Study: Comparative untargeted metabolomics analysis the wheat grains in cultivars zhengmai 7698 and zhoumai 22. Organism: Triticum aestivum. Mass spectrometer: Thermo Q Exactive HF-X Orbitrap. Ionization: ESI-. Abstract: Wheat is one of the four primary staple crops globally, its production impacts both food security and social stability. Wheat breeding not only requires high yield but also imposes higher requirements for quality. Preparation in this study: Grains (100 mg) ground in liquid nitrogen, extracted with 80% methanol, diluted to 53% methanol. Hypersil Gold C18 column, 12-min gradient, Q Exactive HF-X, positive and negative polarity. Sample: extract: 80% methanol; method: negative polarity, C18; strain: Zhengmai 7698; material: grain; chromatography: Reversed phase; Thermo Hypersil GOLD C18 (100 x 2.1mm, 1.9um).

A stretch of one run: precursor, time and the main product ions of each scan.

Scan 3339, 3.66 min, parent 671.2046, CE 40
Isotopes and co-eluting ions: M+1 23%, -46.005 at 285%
71.9332 21
86.9810 25
95.1102 22
300.9897 100
357.8135 24

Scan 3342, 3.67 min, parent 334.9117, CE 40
54.2909 45
81.2064 35
87.7406 40
90.7178 40
109.3452 38
142.9460 44
176.7484 40
198.9384 53
215.3564 44
220.9044 37
221.4972 100
221.5206 76

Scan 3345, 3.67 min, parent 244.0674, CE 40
86.9355 37
200.0051 35
216.0756 100
244.0712 93

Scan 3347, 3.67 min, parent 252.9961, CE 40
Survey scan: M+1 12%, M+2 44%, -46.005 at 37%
112.1345 10
119.0111 19
153.0615 10
160.8861 9
163.0027 36
168.9930 9
169.0094 10
206.9908 47
216.0640 18
216.0857 100
216.1070 10
225.0037 16

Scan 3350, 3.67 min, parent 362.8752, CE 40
66.9318 7
89.0239 8
213.9552 100
213.9803 20
295.1037 39
300.9908 36

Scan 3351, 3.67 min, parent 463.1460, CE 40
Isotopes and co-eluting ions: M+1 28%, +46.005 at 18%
73.9536 47
213.9223 60
213.9763 100
214.0143 45
234.2879 54
301.0002 55
365.1111 48
370.8564 55

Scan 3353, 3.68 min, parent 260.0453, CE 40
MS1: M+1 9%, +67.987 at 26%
127.0954 12
130.0875 47
221.8434 18
230.0377 25
232.0524 17
260.0459 100

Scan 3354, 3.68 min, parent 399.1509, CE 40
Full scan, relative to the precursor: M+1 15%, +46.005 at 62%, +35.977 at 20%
71.0130 40
101.0238 85
110.1287 51
301.0023 80
399.1567 100

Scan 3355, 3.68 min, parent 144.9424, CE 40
59.5411 91
62.3605 100
84.8257 69
113.1861 80

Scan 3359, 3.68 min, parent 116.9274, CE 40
62.3970 22
81.4546 20
97.6213 18
102.1973 21
116.9273 100

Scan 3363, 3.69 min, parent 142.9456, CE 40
54.7309 78
55.2234 73
56.1438 75
61.4693 81
61.9149 83
62.3923 100
84.1032 72

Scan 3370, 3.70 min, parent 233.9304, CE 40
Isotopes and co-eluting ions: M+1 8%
101.9246 86
122.0252 71
134.0475 79
215.9156 100

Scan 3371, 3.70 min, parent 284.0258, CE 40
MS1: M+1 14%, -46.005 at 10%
98.9563 45
114.9516 36
142.9474 45
150.0417 34
256.0344 100

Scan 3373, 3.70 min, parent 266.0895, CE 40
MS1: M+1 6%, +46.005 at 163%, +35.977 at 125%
53.0760 8
58.0036 10
61.9489 7
113.0939 8
126.0309 8
130.0879 11
133.0157 19
134.0465 59
150.0414 86
219.8452 49
219.9852 18
237.9963 9
266.0897 100

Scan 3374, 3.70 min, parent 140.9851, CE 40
62.3714 100
65.0654 81
80.0919 79
133.2727 82

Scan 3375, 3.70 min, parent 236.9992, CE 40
103.9202 100
152.9972 96
161.0105 61

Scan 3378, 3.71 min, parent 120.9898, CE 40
50.7593 47
62.3993 100
100.9942 59

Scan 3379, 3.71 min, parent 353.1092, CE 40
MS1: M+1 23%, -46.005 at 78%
62.3995 8
67.4145 8
117.3765 8
174.5349 9
215.1689 100
300.9914 30

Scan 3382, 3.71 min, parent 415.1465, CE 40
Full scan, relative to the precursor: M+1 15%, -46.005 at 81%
77.0011 9
150.0379 10
215.8222 100
300.9854 27

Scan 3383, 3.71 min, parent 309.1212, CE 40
59.0131 26
89.0238 18
104.9535 21
146.0823 36
162.8952 21
174.2173 15
300.9736 26
301.0081 30
309.1175 100

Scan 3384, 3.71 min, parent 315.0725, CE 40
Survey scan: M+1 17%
61.0282 54
89.0288 59
108.0216 100
152.0121 74
199.0014 59
224.7391 73
300.9960 84

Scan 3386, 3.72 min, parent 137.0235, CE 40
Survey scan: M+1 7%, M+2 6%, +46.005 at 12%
65.1300 89
66.2734 78
81.4851 100
90.3910 91

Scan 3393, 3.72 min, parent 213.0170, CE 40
87.0079 54
111.0200 100
114.0558 43
127.0015 27
145.0513 34
150.9161 69
151.0516 28
178.9985 28

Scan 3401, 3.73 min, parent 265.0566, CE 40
59.0127 66
85.0282 94
89.0237 93
101.0240 76
112.9851 100
145.0574 61
196.8925 59
236.8801 68
248.0470 53

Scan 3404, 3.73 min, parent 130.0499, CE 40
62.3904 100
62.5076 94
110.2347 94

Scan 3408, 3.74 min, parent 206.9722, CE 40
73.0289 5
75.0019 13
89.0242 2
92.9951 3
118.9919 61
161.0448 16
162.9594 4
162.9821 100
177.0206 3
192.0437 3
206.9721 44

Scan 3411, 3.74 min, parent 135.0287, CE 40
51.0136 60
62.3013 68
62.4055 100
103.5358 62

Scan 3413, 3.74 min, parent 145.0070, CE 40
53.9986 93
58.9695 78
62.9705 74
63.0647 90
71.9926 88
73.1033 93
74.0634 74
94.9917 83
97.9495 81
104.8855 81
104.8935 87
112.8816 72
119.0715 76
123.8617 94
124.0829 83
138.9086 100
139.8921 100
143.1907 68

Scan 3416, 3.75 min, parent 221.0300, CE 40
71.0130 12
75.9533 11
80.0311 12
92.9957 18
158.9231 12
174.9177 54
176.9339 15
192.9281 100
217.0706 38
217.0971 52

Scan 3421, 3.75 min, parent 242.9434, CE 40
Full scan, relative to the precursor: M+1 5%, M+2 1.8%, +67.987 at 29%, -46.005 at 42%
74.0515 3
118.9653 16
120.1631 3
139.1047 3
146.9603 76
174.9555 100
216.9372 26
222.0053 3

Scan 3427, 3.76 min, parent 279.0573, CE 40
57.0004 85
62.0365 100
65.9421 85
232.9745 94

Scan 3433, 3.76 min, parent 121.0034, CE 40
63.2909 81
63.2997 88
73.7709 94
78.5193 100

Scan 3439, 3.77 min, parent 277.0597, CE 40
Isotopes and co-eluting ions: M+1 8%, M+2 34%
55.0073 65
79.0241 69
176.8599 72
187.0253 68
249.0278 100

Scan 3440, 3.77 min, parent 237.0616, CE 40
152.9976 20
216.9885 100

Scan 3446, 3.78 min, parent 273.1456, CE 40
67.2138 36
68.0356 38
82.1449 52
123.7009 42
125.0247 57
133.6692 49
151.7909 42
216.5562 49
221.4944 100
221.5173 78

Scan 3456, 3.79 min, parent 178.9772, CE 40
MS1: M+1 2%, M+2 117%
59.0127 5
71.0130 4
87.0080 2
89.0238 4
90.9969 40
92.9953 3
122.9594 3
134.9870 100
150.9531 9
161.0458 3
164.0119 2
178.9789 31

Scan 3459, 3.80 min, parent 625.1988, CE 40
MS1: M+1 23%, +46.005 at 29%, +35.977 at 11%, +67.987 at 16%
106.0479 10
145.0189 10
215.2296 100
301.0010 27
315.2599 9
341.0431 9
496.6050 10

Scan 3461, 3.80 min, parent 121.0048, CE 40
50.4234 44
57.8585 41
58.7743 38
59.8388 43
62.4226 100

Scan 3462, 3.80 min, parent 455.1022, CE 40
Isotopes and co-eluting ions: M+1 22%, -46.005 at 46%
112.9854 57
134.1652 45
177.1690 50
213.9569 49
214.0124 100
214.0662 51
300.9832 64
316.2447 55
362.2298 42

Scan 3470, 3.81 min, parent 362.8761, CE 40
50.8987 14
214.9652 100
214.9915 89
300.9750 32
301.0132 32
